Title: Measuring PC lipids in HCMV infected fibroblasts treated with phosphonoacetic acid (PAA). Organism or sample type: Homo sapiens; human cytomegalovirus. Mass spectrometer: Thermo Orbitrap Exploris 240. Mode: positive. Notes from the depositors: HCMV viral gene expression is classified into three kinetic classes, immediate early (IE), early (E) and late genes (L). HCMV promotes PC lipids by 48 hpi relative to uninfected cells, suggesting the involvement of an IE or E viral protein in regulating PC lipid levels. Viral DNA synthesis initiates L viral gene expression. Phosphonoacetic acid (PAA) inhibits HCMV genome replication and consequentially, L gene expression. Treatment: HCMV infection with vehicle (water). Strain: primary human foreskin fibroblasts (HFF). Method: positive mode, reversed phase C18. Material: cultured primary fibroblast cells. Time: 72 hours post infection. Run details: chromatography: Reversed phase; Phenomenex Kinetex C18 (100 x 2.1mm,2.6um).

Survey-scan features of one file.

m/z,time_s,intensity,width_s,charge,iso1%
355.2819,291,8.6e5,11,1,20
400.3786,291,5.8e5,10,1,35
438.2978,291,3.8e5,13,1,25
280.2634,291,3.0e5,12,-,-
403.2326,291,2.0e5,30,1,37
548.3708,291,1.4e5,17,1,39
348.2894,291,9.5e4,10,-,-
237.2213,291,7.7e4,22,-,-
760.5782,291,4.2e5,8,1,42
482.4051,291,2.5e5,27,1,36
804.6042,291,2.5e5,7,1,66
438.3788,291,1.6e5,51,-,-
299.2580,291,1.0e5,10,-,-
513.8424,291,9.3e4,6,-,-
335.2216,291,7.6e4,31,-,-
572.4185,292,9.9e4,5,-,-
952.5783,292,9.6e4,20,-,-
476.3216,292,8.3e4,29,-,-
460.2800,292,7.9e4,9,-,-
350.2776,292,7.1e4,9,-,-
716.5519,293,6.1e5,7,1,36
510.3552,293,2.0e5,11,1,34
339.2506,293,1.7e5,11,-,-
237.0793,293,1.3e5,9,-,-
311.0980,294,2.3e5,9,-,-
556.3973,294,1.3e5,8,-,-
846.6516,294,1.0e5,5,-,-
371.2561,294,7.5e4,10,-,-
764.5732,294,7.3e4,10,-,-
281.2668,294,6.9e4,9,-,-
411.3081,295,4.3e5,13,-,-
570.4734,295,1.2e5,9,-,-
536.1652,295,7.5e4,16,-,-
672.5254,296,7.6e5,7,1,41
864.5260,296,1.0e5,14,-,-
300.2896,296,8.9e4,11,-,-
210.2046,296,7.4e4,24,-,-
528.3918,296,6.9e4,5,-,-
390.3133,296,6.9e4,9,-,-
482.3604,297,6.6e5,12,1,32
